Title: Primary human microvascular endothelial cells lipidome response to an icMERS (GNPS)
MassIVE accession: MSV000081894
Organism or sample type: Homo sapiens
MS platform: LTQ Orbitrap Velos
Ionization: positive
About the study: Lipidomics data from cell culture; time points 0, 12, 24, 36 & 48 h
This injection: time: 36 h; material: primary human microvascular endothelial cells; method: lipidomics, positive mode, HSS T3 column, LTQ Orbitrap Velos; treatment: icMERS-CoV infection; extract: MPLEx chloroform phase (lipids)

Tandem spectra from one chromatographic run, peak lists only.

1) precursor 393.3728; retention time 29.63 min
95.0853 13
109.1011 39
123.1168 28
137.1327 14
151.1482 24
335.3308 15
351.3619 13
375.3631 10
376.2595 10
393.3670 100

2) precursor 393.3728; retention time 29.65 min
109.0850 17
123.1013 11
151.1508 23
191.2388 9
233.2461 8
281.2498 9
335.3716 19
357.3726 11
375.3748 100
376.2939 62

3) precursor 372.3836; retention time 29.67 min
297.3516 18
300.3468 46
311.2885 22
315.3088 10
316.2113 17
336.4145 29
337.3248 11
341.2755 8
354.4005 100
355.3331 59

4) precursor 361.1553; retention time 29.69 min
115.0749 12
137.0829 12
151.1297 23
191.1708 13
192.1550 12
263.1484 16
277.2269 23
305.1656 93
307.0932 12
343.2946 100

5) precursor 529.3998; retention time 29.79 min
211.0520 9
267.1146 19
361.1561 9
417.2188 100
473.2814 100

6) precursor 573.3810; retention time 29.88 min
287.3086 18
461.4389 7
513.5142 7
515.4626 10
517.4865 7
527.5045 6
554.7651 17
555.4564 100
556.5078 7
564.8028 8

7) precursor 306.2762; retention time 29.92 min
124.0612 12
179.0937 13
180.1814 9
248.2468 13
250.2139 24
251.2023 17
270.0932 14
271.1019 14
288.1971 100
289.1962 48

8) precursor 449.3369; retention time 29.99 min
109.0958 4
151.1482 4
165.1842 4
376.3827 4
389.4569 10
391.4139 15
393.3335 12
403.4815 6
431.4169 100
432.3589 9

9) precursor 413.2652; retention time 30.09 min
245.1173 5
301.1437 54
343.2040 4
356.3930 4
357.2743 16
371.2904 5
394.4128 7
395.3638 18
396.3312 12
413.2637 100

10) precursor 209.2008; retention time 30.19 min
139.1561 4
149.0316 93
163.1401 3
167.0243 47
191.1000 100

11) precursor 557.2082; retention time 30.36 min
183.1539 17
340.0428 14
499.4109 6
500.3841 5
501.4115 13
511.4157 4
538.5824 14
539.5591 41
540.2264 100
549.0110 5

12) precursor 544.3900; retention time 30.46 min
431.4907 19
432.4402 11
457.3478 46
486.5291 16
487.4043 17
488.3372 100
509.3850 15
525.6209 13
526.5372 71
527.4562 33

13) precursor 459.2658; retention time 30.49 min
197.0367 2
291.0784 8
346.1643 6
347.1407 44
401.2240 3
402.2276 38
403.1958 66
403.2349 100
441.2545 4

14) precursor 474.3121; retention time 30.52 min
325.3612 13
362.1585 9
418.2078 100
418.9861 4
457.3410 35

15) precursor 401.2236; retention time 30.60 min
175.1242 6
253.2160 5
257.2757 5
271.1967 5
345.1987 100
346.1568 5
355.3942 6
365.3709 46
383.3567 88
384.4202 4

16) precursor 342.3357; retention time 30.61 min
95.0853 20
97.1010 10
109.1011 14
118.0862 7
286.2836 7
296.3314 9
312.3263 14
314.3420 83
324.3264 47
342.3338 100

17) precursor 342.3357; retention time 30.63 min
81.1149 6
97.0780 7
171.1759 3
268.2327 12
285.3047 4
286.3533 21
296.3684 4
312.3195 7
314.3542 48
324.3533 100

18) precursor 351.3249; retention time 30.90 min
95.0854 44
97.1010 30
109.1011 59
113.0597 42
123.1169 62
137.1327 64
151.1484 32
183.1382 68
333.3154 38
351.3210 100

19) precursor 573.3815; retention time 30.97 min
286.3040 19
287.2718 22
443.3241 5
461.4031 14
515.5060 13
517.1932 11
527.4325 4
554.7865 22
555.4700 100
556.4304 10

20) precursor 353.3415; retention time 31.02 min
95.0853 33
97.1010 33
109.1011 65
111.1168 29
121.1013 21
123.1168 42
137.1326 23
149.1327 33
151.1482 26
353.3393 100

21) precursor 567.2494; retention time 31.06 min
284.3075 100
322.1447 2
507.4600 5
509.5033 2
511.4049 3
548.5304 6
549.5417 27
550.4306 19

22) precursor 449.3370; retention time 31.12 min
123.1348 8
138.0933 6
389.3711 10
391.4467 17
392.4492 17
393.3118 9
403.4137 5
413.4960 8
431.4576 100
432.5031 5

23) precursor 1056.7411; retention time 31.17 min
227.1608 100
255.2694 8
271.2682 4
283.3448 4
359.3229 6
487.2914 3
531.3719 3
813.7161 2
1039.0620 10
1039.7762 12

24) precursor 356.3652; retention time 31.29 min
270.3150 7
282.2789 10
295.2999 17
296.3309 16
310.3115 6
310.3467 6
314.3410 9
326.3420 9
328.3580 6
338.3421 100

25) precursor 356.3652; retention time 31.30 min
243.2226 3
296.3336 7
300.2932 9
310.3679 15
321.2758 4
324.4010 4
338.3724 100
339.1521 12

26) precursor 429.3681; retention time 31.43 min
163.1148 14
317.2216 47
341.0730 44
345.3120 13
359.3754 12
373.3341 23
383.2342 22
411.4203 100
412.4355 33
429.3715 73

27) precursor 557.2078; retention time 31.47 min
183.1266 11
340.0028 11
483.2687 3
497.4208 3
499.5297 5
500.5435 6
501.3725 9
538.4894 11
539.9855 100
540.6550 3

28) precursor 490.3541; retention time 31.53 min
189.1276 9
220.1324 9
234.1564 9
251.1646 10
252.1674 12
253.1694 9
377.1880 30
378.1910 100
433.2493 9
434.2533 64

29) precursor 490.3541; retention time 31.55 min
151.1599 3
273.1603 3
329.2053 6
378.2578 7
432.5006 3
433.3106 13
434.2709 77
455.2759 6
472.6839 35
473.3462 100

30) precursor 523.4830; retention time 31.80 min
295.2738 4
435.4639 9
449.4272 5
459.4738 7
463.4514 12
465.3773 14
477.5398 13
487.4291 15
505.5110 100
506.4472 32

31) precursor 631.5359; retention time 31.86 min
364.2928 7
475.4325 8
476.4084 25
477.4310 6
502.5507 4
518.4656 72
519.4421 100
520.4027 15
613.4146 8
614.4504 3

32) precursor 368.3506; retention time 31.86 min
97.1010 4
282.3156 15
298.3107 33
309.3154 15
310.3106 13
323.3319 13
337.3109 5
340.3576 28
350.3419 36
368.3551 100

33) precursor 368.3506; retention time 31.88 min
298.3413 12
310.3524 9
312.2927 2
332.3582 3
337.3223 11
340.4066 37
350.3965 100
351.4196 4

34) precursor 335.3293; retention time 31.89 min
177.1639 3
212.2220 4
252.2923 4
254.3008 3
266.2385 4
280.3024 3
301.3106 30
318.3274 10
319.3332 100
319.9695 4

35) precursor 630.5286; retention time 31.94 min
341.3455 3
363.2478 3
364.2430 4
475.4145 9
476.4058 19
477.4049 2
518.4133 100
519.4136 40
612.5536 3
613.4456 3

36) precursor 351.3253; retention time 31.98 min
95.0853 60
97.1010 38
109.1011 86
113.0596 34
123.1169 92
137.1326 100
151.1482 54
183.1381 75
333.3152 57
351.3221 83

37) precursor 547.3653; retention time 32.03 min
419.3744 3
475.3991 5
487.3779 7
489.5053 10
490.5678 5
491.4051 10
511.4386 7
528.4914 6
529.4957 62
530.4342 100

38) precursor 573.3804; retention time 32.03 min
109.1010 91
123.0805 83
270.3158 84
271.3184 100
286.3146 61
287.3134 49
457.2881 55
499.2993 52
515.4424 94
555.3565 47

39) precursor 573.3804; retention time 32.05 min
461.2538 7
513.4868 7
515.4748 20
516.4780 5
517.3234 11
527.5856 5
554.6094 20
555.4312 100
556.4669 14
564.1864 5

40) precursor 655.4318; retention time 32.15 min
281.3051 5
328.4085 4
341.3288 4
465.3663 4
543.4078 5
597.5989 9
599.3168 10
619.5905 4
637.7402 57
638.4690 100

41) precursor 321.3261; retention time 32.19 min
111.1223 9
153.1433 9
195.2490 9
205.1530 9
219.1996 8
225.2578 12
233.1315 8
265.0830 41
303.2476 100
304.2072 8

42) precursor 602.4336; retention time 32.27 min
515.3588 100
544.5384 8
546.5876 8
557.5667 10
566.7418 7
567.5858 15
583.7748 28
584.5974 51
585.5793 53
593.2159 13

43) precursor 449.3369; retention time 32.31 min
138.1430 12
151.1098 8
336.3593 23
352.3735 9
389.4260 9
391.3810 18
392.3759 33
393.2675 12
413.3921 11
431.3829 100

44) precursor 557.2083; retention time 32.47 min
183.1221 14
340.0146 13
501.3590 21
538.5692 5
540.0905 100
540.7294 3

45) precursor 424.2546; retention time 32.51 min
324.3200 9
340.2751 5
364.3706 6
365.3300 6
366.4162 5
368.3919 10
378.3999 29
405.4072 11
406.4025 100
407.3681 23

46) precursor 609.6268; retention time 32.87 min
298.2724 8
312.3612 100
355.0280 16
477.3893 5
551.3902 7
553.3486 15
554.3644 6
591.5002 27
592.5256 14
598.2781 8

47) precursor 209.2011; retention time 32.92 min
135.1784 2
149.0035 98
151.0850 5
153.0781 6
163.1759 4
165.2080 4
167.0681 71
191.0291 100

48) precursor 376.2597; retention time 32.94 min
99.1129 16
207.1666 86
208.0979 100
263.2304 48
264.2505 55
293.2537 50
302.2887 23
319.6826 22
320.3940 46
359.3451 79

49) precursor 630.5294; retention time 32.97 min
363.2995 3
431.3685 3
475.4132 9
476.4145 11
517.5617 19
518.4288 100
519.3799 5
543.4390 2
558.4611 2
615.5222 2

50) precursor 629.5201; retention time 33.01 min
364.3307 5
431.3374 20
461.3286 5
475.4333 16
476.4319 21
487.4450 7
517.4528 100
518.4231 88
543.4582 19
612.5120 5

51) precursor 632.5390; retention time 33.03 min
364.2802 6
365.2842 3
476.4059 14
477.4097 16
478.4125 5
502.4200 4
518.4056 3
519.4103 22
520.4136 13
632.5389 100

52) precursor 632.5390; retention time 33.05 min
364.2914 4
476.4559 15
477.4509 13
478.4594 5
518.4564 15
519.4589 100
520.4423 64
521.5593 5
614.5099 5
615.5354 3

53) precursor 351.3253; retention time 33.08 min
95.0853 68
109.1011 87
111.1167 37
123.1169 90
137.1326 100
151.1482 53
165.1639 38
183.1381 72
333.3153 61
351.3216 71

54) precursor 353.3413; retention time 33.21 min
95.0852 14
97.1009 18
109.1011 38
111.1167 18
123.1168 23
125.0961 13
149.1325 26
151.1483 15
335.3311 13
353.3381 100

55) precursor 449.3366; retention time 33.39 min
109.0714 5
123.0662 8
309.3585 5
389.3148 10
391.4455 10
392.4039 13
413.4868 9
419.3637 13
430.4453 6
431.4236 100

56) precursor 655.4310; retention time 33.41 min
227.2677 3
328.3278 2
529.4763 4
543.4081 8
595.7020 5
597.5362 7
599.1896 5
636.8503 6
638.1273 100
638.8274 4

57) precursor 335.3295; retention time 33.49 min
95.0851 64
109.1010 100
111.1166 50
123.1167 98
125.0960 54
137.1326 45
149.1324 48
167.1430 56
191.1795 46
317.3213 50

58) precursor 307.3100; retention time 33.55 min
109.1418 15
123.1157 13
125.1486 18
139.1010 18
149.1188 15
205.2414 16
233.2338 18
251.0243 22
289.2660 100
307.3089 72

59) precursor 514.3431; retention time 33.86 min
252.1146 4
308.1772 2
326.1884 2
346.1572 2
402.2191 49
458.2822 77
514.3445 100

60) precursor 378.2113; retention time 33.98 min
95.0854 84
109.1007 100
123.1171 97
127.0297 40
142.8877 51
150.8385 43
269.8741 42
360.3260 85
